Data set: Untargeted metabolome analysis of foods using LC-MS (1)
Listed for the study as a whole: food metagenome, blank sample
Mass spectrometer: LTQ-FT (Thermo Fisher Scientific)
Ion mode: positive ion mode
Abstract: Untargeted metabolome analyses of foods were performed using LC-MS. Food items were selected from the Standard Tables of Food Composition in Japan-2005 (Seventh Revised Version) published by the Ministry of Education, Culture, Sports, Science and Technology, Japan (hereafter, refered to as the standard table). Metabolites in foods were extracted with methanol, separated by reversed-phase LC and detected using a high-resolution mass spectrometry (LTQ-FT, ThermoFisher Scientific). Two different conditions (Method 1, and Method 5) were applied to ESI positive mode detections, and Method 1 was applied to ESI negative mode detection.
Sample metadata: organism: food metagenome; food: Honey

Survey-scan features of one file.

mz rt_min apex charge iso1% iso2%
652.700 10.86 1.4e4 - - -
950.999 10.86 1.4e4 - - -
712.652 10.89 7.8e4 - - -
794.615 10.89 7.4e4 - - -
946.564 10.89 7.2e4 1 38 81
878.577 10.89 6.8e4 - - -
206.886 10.89 6.1e4 - - -
880.574 10.89 5.5e4 - - -
613.802 10.89 5.4e4 - - -
1030.527 10.89 5.4e4 1 36 94
376.806 10.89 4.9e4 - - -
460.768 10.89 4.9e4 - - -
206.885 10.89 4.1e4 - - -
964.536 10.89 3.6e4 - - -
1116.487 10.89 3.1e4 1 59 -
737.660 10.89 3.1e4 1 74 -
897.595 10.89 2.8e4 2 80 -
745.647 10.89 2.8e4 1 43 -
1026.975 10.89 2.5e4 1 69 -
546.727 10.89 2.3e4 - - -
950.560 10.89 2.3e4 - - -
1029.092 10.89 2.3e4 2 76 -
1184.475 10.89 2.1e4 - - -
822.621 10.89 2.1e4 - - -
380.095 10.89 2.1e4 - - -
360.833 10.89 2.1e4 - - -
653.698 10.89 2.0e4 - - -
782.638 10.89 2.0e4 - - -
828.608 10.89 2.0e4 - - -
744.646 10.89 2.0e4 - - -
787.627 10.89 1.9e4 - - -
236.079 10.89 1.9e4 - - -
1032.025 10.89 1.9e4 - - -
618.705 10.89 1.8e4 - - -
882.571 10.89 1.7e4 - - -
702.665 10.89 1.7e4 - - -
980.124 10.89 1.7e4 - - -
871.588 10.89 1.7e4 - - -
854.616 10.89 1.6e4 - - -
907.584 10.89 1.6e4 - - -
1072.072 10.89 1.4e4 - - -
951.999 10.89 1.4e4 - - -
932.091 10.89 1.3e4 - - -
796.614 10.91 6.5e4 - - -
962.539 10.91 5.0e4 - - -
703.665 10.91 3.1e4 1 57 -
1046.500 10.91 2.7e4 - - -
940.077 10.91 2.6e4 2 102 -
866.599 10.91 2.3e4 - - -
982.058 10.91 2.3e4 2 81 -
1114.488 10.91 2.3e4 - - -
630.689 10.91 2.2e4 - - -
661.685 10.91 2.1e4 - - -
660.685 10.91 2.1e4 - - -
714.651 10.91 2.1e4 - - -
1066.018 10.91 2.1e4 2 71 -
1048.498 10.91 2.0e4 - - -
1024.037 10.91 1.8e4 2 126 -
1113.053 10.91 1.5e4 - - -
798.611 10.91 1.4e4 - - -
1071.069 10.91 1.3e4 - - -
1026.038 10.91 1.3e4 - - -
1281.175 10.94 3.5e4 - - -
990.041 10.94 3.4e4 2 88 -
424.945 10.94 3.3e4 - - -
394.593 10.94 3.2e4 - - -
906.083 10.94 3.0e4 2 85 -
1021.102 10.94 2.4e4 1 67 -
460.358 10.94 2.4e4 - - -
941.075 10.94 2.3e4 - - -
236.080 10.94 2.3e4 - - -
864.102 10.94 2.1e4 1 53 -
1074.007 10.94 1.9e4 - - -
1108.000 10.94 1.8e4 1 89 -
1116.989 10.94 1.7e4 2 110 -
983.056 10.94 1.5e4 - - -
1443.228 10.94 1.5e4 - - -
902.030 10.94 1.4e4 - - -
1197.213 10.97 6.2e4 1 50 29
1437.358 10.97 5.0e4 1 46 43
266.158 10.97 3.3e4 - - -
1359.267 10.97 3.0e4 1 53 -
1181.239 10.97 2.1e4 1 48 -
987.110 10.97 2.0e4 1 93 -
937.141 10.97 1.8e4 - - -
429.240 10.97 1.8e4 - - -
1343.294 10.97 1.4e4 - - -
1097.277 11.00 3.1e4 1 48 -
1035.161 11.00 2.6e4 - - -
410.985 11.00 2.0e4 - - -
1421.383 11.00 1.6e4 - - -
262.069 11.00 1.6e4 - - -
951.199 11.03 6.4e4 1 32 -
613.826 11.03 6.3e4 - - -
1353.898 11.03 5.1e4 1 45 -
789.193 11.03 4.8e4 - - -
552.445 11.03 4.2e4 - - -
394.605 11.03 3.9e4 - - -
424.957 11.03 3.5e4 - - -
290.063 11.03 3.2e4 - - -
